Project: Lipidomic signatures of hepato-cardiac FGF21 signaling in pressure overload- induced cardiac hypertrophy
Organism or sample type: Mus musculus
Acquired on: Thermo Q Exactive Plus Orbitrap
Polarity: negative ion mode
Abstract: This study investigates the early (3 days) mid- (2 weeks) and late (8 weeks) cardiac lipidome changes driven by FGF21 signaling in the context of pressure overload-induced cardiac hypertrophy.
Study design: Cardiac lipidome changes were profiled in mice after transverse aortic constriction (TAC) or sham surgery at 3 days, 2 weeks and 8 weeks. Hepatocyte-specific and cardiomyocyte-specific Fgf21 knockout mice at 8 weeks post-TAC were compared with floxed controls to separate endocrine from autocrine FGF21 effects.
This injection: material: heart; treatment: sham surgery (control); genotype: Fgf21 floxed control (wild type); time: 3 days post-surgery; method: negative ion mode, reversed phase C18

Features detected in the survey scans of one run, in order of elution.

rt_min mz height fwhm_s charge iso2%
15.24 1447.9652 1.3e8 5 1 43
15.24 723.4794 7.3e6 6 2 -
15.27 831.4590 6.1e5 8 1 14
15.27 232.9617 4.1e5 9 - -
15.33 1473.9800 1.9e7 4 1 42
15.33 1497.9797 6.4e6 5 1 20
15.33 748.4870 2.1e6 5 2 -
15.33 736.4874 1.6e6 4 2 -
15.37 761.4952 3.5e5 7 2 -
15.38 1435.9662 5.3e5 6 1 39
15.44 200.8580 4.8e5 7 - -
15.47 1397.9495 7.7e5 5 1 37
15.50 1423.9658 3.6e6 7 1 41
15.51 1455.9663 4.1e5 5 1 52
15.52 1449.9808 5.7e7 6 1 43
15.52 724.4873 3.4e6 5 2 -
15.56 737.4954 6.8e5 8 2 -
15.57 1475.9956 8.9e6 8 1 42
15.70 1463.9970 4.8e5 6 1 47
15.80 1451.9966 1.6e7 6 1 43
15.80 1425.9815 2.7e6 6 1 40
15.80 220.8867 1.2e6 2 - -
15.80 725.4953 9.1e5 5 2 -
15.80 222.8838 7.4e5 2 - -
15.80 1399.9652 3.4e5 10 1 38
15.80 1457.9843 3.3e5 5 1 50
15.86 1478.0117 4.9e6 7 1 44
15.88 1484.0014 3.4e5 8 1 50
15.93 738.5035 5.5e5 12 2 -
16.00 220.8868 8.2e5 3 - -
16.00 222.8839 5.1e5 3 - -
16.09 1427.9978 1.7e6 7 1 38
16.10 1454.0122 1.5e6 8 1 -
16.10 1401.9814 9.0e5 7 1 38
16.14 1480.0282 1.3e6 7 1 39
16.26 159.9745 4.5e5 135 1 -
16.28 163.8392 1.4e6 7 - -
16.28 165.8362 1.4e6 7 - -
16.28 167.8333 4.3e5 8 - -
16.33 158.9743 3.8e6 156 - -
16.35 1403.9967 8.0e5 7 1 41
16.37 220.8869 1.5e6 5 - -
16.37 222.8839 1.1e6 5 - -
16.55 340.9409 3.3e5 10 - -
16.56 220.8868 1.2e6 4 - -
16.56 222.8839 8.4e5 4 - -
16.58 198.8636 4.2e5 43 - -
16.60 200.8581 4.1e6 36 - -
16.60 165.8362 2.6e6 6 - -
16.60 163.8391 2.6e6 6 - -
16.60 167.8333 8.2e5 5 - -
16.60 193.9258 3.8e5 13 - -
16.60 204.9397 3.5e5 146 - -
16.61 258.9009 1.3e6 14 - -
16.61 201.8582 9.5e5 38 1 -
16.61 170.8321 8.7e5 13 1 57
16.61 168.8351 6.6e5 12 - -
16.61 161.9124 6.5e5 18 - -
16.61 218.8769 3.2e5 14 - -
16.62 219.8747 6.2e5 11 - -
16.72 258.9009 1.2e6 6 - -
16.88 340.9409 5.0e5 26 1 -
16.90 243.9530 1.1e6 35 1 -
16.90 219.8747 8.2e5 6 - -
16.91 190.8584 3.8e6 7 - -
16.91 258.9010 1.3e6 23 1 6
16.91 234.8197 4.7e5 10 - -
16.91 191.8576 3.7e5 10 - -
16.91 220.8725 3.3e5 8 - -
16.93 192.8554 2.7e6 7 - -
16.93 217.8777 2.6e6 11 - -
16.93 165.8362 2.2e6 6 - -
16.93 163.8391 2.1e6 6 - -
16.93 216.8798 1.8e6 11 - -
16.93 244.8971 1.7e6 49 1 2
16.93 171.8842 1.0e6 11 - -
16.93 212.9102 1.0e6 17 - -
16.93 189.8605 7.0e5 8 - -
16.93 167.8333 6.6e5 6 - -
16.93 218.8753 4.9e5 8 - -
16.93 194.8525 4.7e5 6 - -
16.93 197.8514 4.4e5 39 - -
16.93 173.8813 3.4e5 11 - -
16.94 198.9035 3.8e5 37 - -
17.13 219.8323 3.6e5 96 - -
17.24 219.8748 5.9e5 8 - -
17.24 247.8923 3.7e5 69 - -
17.26 243.8994 6.5e6 81 - -
17.27 245.8947 2.4e6 80 - -
17.51 222.8839 5.2e5 3 - -
17.95 220.8868 5.5e5 2 - -
17.95 222.8839 3.8e5 2 - -
18.33 220.8869 5.0e5 3 - -
18.33 222.8840 3.4e5 3 - -
18.38 197.8072 2.6e6 62 1 46
18.38 195.8101 2.0e6 60 - -
18.39 1258.1261 1.1e6 3 1 53
18.44 153.8674 3.7e5 57 - -
18.59 1326.1884 4.5e5 3 1 51
18.64 311.1694 4.5e5 112 - -
